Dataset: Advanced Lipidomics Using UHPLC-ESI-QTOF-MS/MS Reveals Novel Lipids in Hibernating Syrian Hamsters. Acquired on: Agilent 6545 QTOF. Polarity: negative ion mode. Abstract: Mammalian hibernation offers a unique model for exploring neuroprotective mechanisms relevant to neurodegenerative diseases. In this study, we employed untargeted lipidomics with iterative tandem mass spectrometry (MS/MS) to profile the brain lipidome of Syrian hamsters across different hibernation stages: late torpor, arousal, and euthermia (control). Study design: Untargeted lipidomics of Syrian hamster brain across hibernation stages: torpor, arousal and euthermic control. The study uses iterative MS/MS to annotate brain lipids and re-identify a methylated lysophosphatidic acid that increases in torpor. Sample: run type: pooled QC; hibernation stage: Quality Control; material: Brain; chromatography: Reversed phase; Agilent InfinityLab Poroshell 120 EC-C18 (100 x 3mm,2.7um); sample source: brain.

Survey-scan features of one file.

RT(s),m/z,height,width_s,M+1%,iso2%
910,227.200,2.7e3,368,-,-
911,868.993,7.8e2,307,-,-
911,305.056,9.7e2,5,-,-
912,253.081,1.3e3,31,-,-
912,509.019,1.3e3,243,-,-
913,663.002,8.9e2,174,-,-
913,116.972,4.2e3,336,-,-
914,118.969,1.8e3,267,-,-
915,101.001,1.5e3,3,-,-
915,537.029,1.0e3,130,-,-
915,495.040,1.0e3,97,-,-
917,501.241,1.1e3,349,-,-
917,304.046,1.4e3,195,-,-
919,102.931,2.1e3,351,-,-
919,962.910,8.3e2,7,-,-
919,566.999,8.0e2,12,-,-
920,858.950,7.8e2,73,-,-
921,455.026,7.7e2,205,-,-
921,157.086,7.5e2,18,-,-
922,842.963,8.3e2,60,-,-
923,860.924,9.1e2,107,-,-
924,483.021,3.1e3,322,-,-
924,383.350,8.3e2,9,-,-
925,446.964,1.0e3,40,-,-
925,169.086,9.0e2,10,-,-
928,1004.025,9.9e2,151,-,-
928,195.024,9.6e2,79,-,-
928,359.186,9.4e2,95,-,-
928,118.991,7.7e2,9,-,-
929,788.967,7.8e2,46,-,-
930,775.972,8.9e2,76,-,-
930,513.020,8.3e2,150,-,-
930,115.919,4.8e3,348,-,-
931,183.101,2.2e3,368,-,-
933,224.022,8.5e2,203,-,-
935,393.170,1.5e3,349,-,-
936,693.278,7.5e2,220,-,-
937,389.289,1.3e3,15,-,-
937,816.959,1.6e3,298,-,-
938,582.369,8.2e2,131,-,-
939,976.926,1.1e3,9,65,-
940,1020.956,9.5e2,12,58,73
940,271.227,1.4e3,30,-,-
941,265.146,3.5e3,346,-,-
941,270.251,1.1e3,5,-,-
943,842.971,7.6e2,4,-,-
944,734.963,9.5e2,24,-,-
946,773.001,1.1e3,9,-,-
950,143.021,1.3e3,22,-,-
950,1051.944,8.5e2,275,-,-
952,186.113,8.1e2,39,-,-
953,389.029,8.0e2,198,-,-
954,832.932,7.6e2,36,-,-
954,169.086,7.8e2,86,-,-
955,137.024,9.1e2,26,-,-
955,238.073,7.8e2,144,-,-
956,776.964,8.4e2,12,-,-
957,446.963,8.4e2,8,-,-
958,305.056,9.2e2,6,-,-
958,853.000,9.9e2,162,-,-
959,605.028,1.1e3,4,-,-
960,389.999,1.3e3,112,-,-
961,552.030,9.7e2,38,-,-
961,687.023,9.1e2,22,-,-
963,526.988,1.8e3,323,-,-
963,482.297,8.6e2,15,-,-
964,430.016,9.4e2,325,-,-
966,776.961,8.5e2,21,-,-
970,446.963,9.3e2,8,-,-
970,1079.977,9.7e2,290,-,-
972,313.169,8.2e2,3,-,-
973,117.018,8.0e2,169,-,-
973,470.030,2.1e3,326,-,-
974,446.961,1.1e3,15,-,-
974,143.990,5.2e3,312,-,-
976,567.001,7.7e2,16,-,-
977,482.297,8.4e2,10,-,-
977,194.081,7.9e2,28,-,-
977,253.216,1.2e3,11,-,-
977,818.949,7.9e2,13,-,-
978,142.019,4.2e3,352,-,-
978,663.002,7.4e2,37,-,-
979,200.947,7.9e2,47,-,-
979,288.994,7.5e2,157,-,-
980,731.006,9.1e2,177,-,-
981,446.979,9.0e2,10,-,-
982,388.028,2.4e3,336,-,-
983,255.195,7.4e2,5,-,-
984,568.975,2.2e3,311,-,-
984,552.029,8.8e2,45,-,-
985,663.003,7.6e2,12,-,-
985,870.965,7.4e2,8,-,-
986,326.186,4.2e3,345,-,-
986,1023.976,1.5e3,357,-,-
986,205.159,8.2e2,91,-,-
987,773.001,1.0e3,12,-,-
987,475.405,8.8e2,19,-,-
988,571.192,7.6e2,143,-,-
989,298.155,1.2e3,29,-,-
989,591.021,7.7e2,23,-,-
